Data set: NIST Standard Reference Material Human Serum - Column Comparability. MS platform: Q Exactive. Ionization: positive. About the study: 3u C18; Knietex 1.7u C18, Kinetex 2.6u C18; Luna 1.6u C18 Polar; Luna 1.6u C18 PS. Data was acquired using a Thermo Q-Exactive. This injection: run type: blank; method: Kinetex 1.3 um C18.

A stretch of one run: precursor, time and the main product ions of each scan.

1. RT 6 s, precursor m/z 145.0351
56.965 / 4 | 84.960 / 100 | 97.007 / 7 | 102.970 / 31 | 120.981 / 20 | 121.966 / 11 | 122.019 / 80

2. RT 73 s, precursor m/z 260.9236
64.898 / 5 | 84.960 / 19 | 237.908 / 100 | 255.919 / 28

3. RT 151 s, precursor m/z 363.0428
208.040 / 44 | 242.146 / 13 | 250.940 / 14 | 335.048 / 47 | 353.058 / 100 | 363.043 / 53

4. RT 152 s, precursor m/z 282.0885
68.050 / 4 | 92.049 / 12 | 108.044 / 28 | 109.048 / 7 | 110.060 / 4 | 122.071 / 5 | 124.087 / 64 | 125.091 / 15 | 156.011 / 5 | 157.015 / 6 | 158.007 / 45 | 159.010 / 6 | 204.044 / 7 | 205.047 / 12 | 206.039 / 100 | 207.042 / 15 | 213.113 / 8 | 282.089 / 25

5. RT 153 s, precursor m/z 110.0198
56.965 / 14 | 77.999 / 4 | 79.018 / 19 | 86.006 / 3 | 87.004 / 100 | 88.004 / 7 | 88.023 / 18 | 96.009 / 18 | 97.009 / 6

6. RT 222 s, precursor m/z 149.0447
71.930 / 9 | 88.952 / 4 | 89.940 / 18 | 90.948 / 3 | 93.037 / 4 | 97.008 / 17 | 99.003 / 31 | 105.033 / 8 | 105.963 / 3 | 107.950 / 35 | 121.966 / 3 | 122.019 / 100 | 125.961 / 63 | 130.966 / 41 | 132.004 / 12 | 149.045 / 14

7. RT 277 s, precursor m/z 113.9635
55.935 / 5 | 69.045 / 3 | 71.029 / 100 | 72.081 / 3 | 72.937 / 31 | 80.035 / 32 | 90.001 / 6 | 90.020 / 4 | 90.948 / 19 | 91.001 / 10 | 96.081 / 14 | 99.006 / 6 | 100.006 / 4 | 100.024 / 4 | 108.958 / 7 | 113.964 / 4

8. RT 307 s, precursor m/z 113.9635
71.029 / 100 | 72.937 / 25 | 80.035 / 33 | 90.001 / 5 | 90.020 / 3 | 90.948 / 13 | 91.001 / 8 | 96.081 / 8 | 99.006 / 6 | 100.006 / 5 | 100.024 / 3 | 108.958 / 5 | 113.964 / 3

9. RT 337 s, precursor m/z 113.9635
55.935 / 3 | 71.029 / 100 | 72.081 / 3 | 72.937 / 39 | 80.035 / 34 | 90.001 / 11 | 90.948 / 22 | 91.001 / 15 | 96.081 / 6 | 99.006 / 13 | 100.006 / 7 | 100.024 / 6 | 108.958 / 8 | 113.964 / 5

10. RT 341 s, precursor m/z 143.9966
56.965 / 13 | 62.929 / 6 | 70.013 / 9 | 79.018 / 100 | 84.960 / 30 | 88.023 / 76 | 97.028 / 4 | 102.970 / 10 | 120.981 / 6 | 121.966 / 36 | 122.019 / 19

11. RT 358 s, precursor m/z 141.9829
56.965 / 9 | 70.013 / 11 | 72.937 / 3 | 79.018 / 100 | 88.023 / 85 | 97.028 / 5 | 113.964 / 7 | 118.967 / 5 | 131.974 / 4

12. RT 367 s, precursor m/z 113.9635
71.029 / 100 | 72.937 / 18 | 80.034 / 32 | 90.001 / 9 | 90.948 / 12 | 91.001 / 10 | 96.081 / 4 | 99.006 / 9 | 100.006 / 6 | 100.024 / 5 | 108.958 / 4 | 113.964 / 3

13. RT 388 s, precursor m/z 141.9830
56.965 / 10 | 70.013 / 11 | 79.018 / 100 | 88.023 / 84 | 97.028 / 6 | 113.964 / 3 | 118.967 / 5

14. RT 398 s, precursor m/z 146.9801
64.928 / 19 | 84.960 / 3 | 102.989 / 3 | 105.954 / 7 | 123.964 / 100 | 124.015 / 34 | 142.025 / 6 | 146.981 / 4

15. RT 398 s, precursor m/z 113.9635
62.024 / 3 | 71.029 / 100 | 72.937 / 13 | 80.034 / 34 | 90.001 / 12 | 90.948 / 6 | 91.001 / 11 | 99.006 / 10 | 100.006 / 7 | 100.024 / 5

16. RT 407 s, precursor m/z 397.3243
379.314 / 100 | 380.317 / 15 | 397.324 / 17

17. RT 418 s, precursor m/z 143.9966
56.965 / 14 | 62.929 / 4 | 70.013 / 10 | 79.018 / 100 | 84.960 / 10 | 88.023 / 75 | 97.028 / 4 | 102.970 / 3 | 121.966 / 22 | 122.019 / 7

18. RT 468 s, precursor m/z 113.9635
59.061 / 4 | 69.045 / 4 | 71.029 / 100 | 72.937 / 6 | 80.034 / 33 | 90.001 / 18 | 90.948 / 4 | 91.001 / 12 | 99.006 / 15 | 100.006 / 8 | 100.024 / 5

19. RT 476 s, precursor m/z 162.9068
82.060 / 9 | 84.960 / 77 | 87.886 / 10 | 102.970 / 14 | 105.033 / 100 | 116.966 / 22 | 121.076 / 15 | 121.956 / 14 | 122.071 / 53 | 123.079 / 56 | 136.086 / 17 | 139.982 / 54 | 140.029 / 19

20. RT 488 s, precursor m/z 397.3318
53.979 / 5 | 86.097 / 13 | 115.964 / 12 | 184.074 / 100 | 224.037 / 6 | 239.812 / 6 | 262.253 / 32 | 264.268 / 9 | 277.081 / 6 | 355.283 / 8 | 379.313 / 83 | 394.192 / 6

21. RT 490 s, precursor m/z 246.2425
50.913 / 3 | 55.935 / 4 | 56.965 / 3 | 99.052 / 3 | 106.086 / 5 | 124.087 / 76 | 128.951 / 17 | 141.039 / 4 | 146.961 / 14 | 176.972 / 56 | 194.983 / 26 | 204.967 / 9 | 246.242 / 100

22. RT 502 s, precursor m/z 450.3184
90.976 / 7 | 184.073 / 14 | 271.013 / 7 | 289.348 / 6 | 314.847 / 10 | 333.157 / 6 | 360.324 / 33 | 450.318 / 100

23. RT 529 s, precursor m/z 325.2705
64.046 / 6 | 116.972 / 21 | 184.889 / 7 | 232.790 / 6 | 233.899 / 43 | 238.878 / 9 | 256.890 / 6 | 261.894 / 100 | 279.905 / 8 | 284.911 / 7 | 325.271 / 92

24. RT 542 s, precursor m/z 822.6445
86.096 / 24 | 125.000 / 5 | 146.982 / 12 | 184.073 / 100 | 185.077 / 4 | 638.583 / 5 | 639.584 / 6

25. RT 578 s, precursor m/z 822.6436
86.096 / 28 | 125.000 / 4 | 146.982 / 22 | 184.073 / 100 | 638.581 / 4 | 639.591 / 5

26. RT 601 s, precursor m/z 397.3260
63.091 / 3 | 69.009 / 4 | 76.055 / 3 | 95.085 / 4 | 95.115 / 4 | 184.073 / 14 | 377.155 / 4 | 379.314 / 100 | 380.318 / 6 | 397.324 / 30

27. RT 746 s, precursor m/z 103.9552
57.911 / 13 | 59.061 / 53 | 60.081 / 26 | 62.930 / 100

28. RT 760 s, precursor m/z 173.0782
59.061 / 2 | 113.070 / 1 | 130.061 / 2 | 133.076 / 1 | 173.078 / 100

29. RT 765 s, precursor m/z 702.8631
90.977 / 54 | 158.964 / 58 | 226.951 / 100 | 294.938 / 5 | 362.926 / 17 | 430.913 / 3

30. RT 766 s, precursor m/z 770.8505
90.977 / 47 | 158.964 / 55 | 226.951 / 100 | 294.939 / 4 | 362.926 / 18 | 430.913 / 7

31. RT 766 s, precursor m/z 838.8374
90.977 / 39 | 158.964 / 51 | 184.073 / 4 | 226.951 / 100 | 294.939 / 5 | 362.926 / 21 | 430.914 / 14

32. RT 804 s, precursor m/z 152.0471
55.935 / 3 | 58.066 / 23 | 59.073 / 31 | 70.942 / 29 | 84.960 / 18 | 88.004 / 11 | 88.024 / 4 | 88.952 / 15 | 89.002 / 3 | 92.950 / 4 | 97.009 / 18 | 98.007 / 3 | 100.014 / 6 | 100.024 / 18 | 101.025 / 5 | 102.021 / 3 | 102.948 / 6 | 105.003 / 11 | 106.963 / 5 | 107.960 / 5 | 111.968 / 60 | 113.964 / 10 | 118.035 / 5 | 123.964 / 3 | 125.003 / 3 | 125.962 / 4 | 128.019 / 33 | 129.020 / 6 | 129.979 / 43 | 130.016 / 5 | 131.974 / 4 | 141.959 / 4 | 143.975 / 3 | 146.030 / 4 | 148.977 / 6 | 152.047 / 100

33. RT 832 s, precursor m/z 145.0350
56.965 / 5 | 84.960 / 100 | 97.007 / 8 | 102.970 / 32 | 120.981 / 22 | 121.966 / 22 | 122.019 / 90 | 138.991 / 3

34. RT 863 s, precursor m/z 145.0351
56.965 / 4 | 84.960 / 100 | 97.008 / 8 | 102.970 / 32 | 120.981 / 21 | 121.966 / 16 | 122.019 / 87
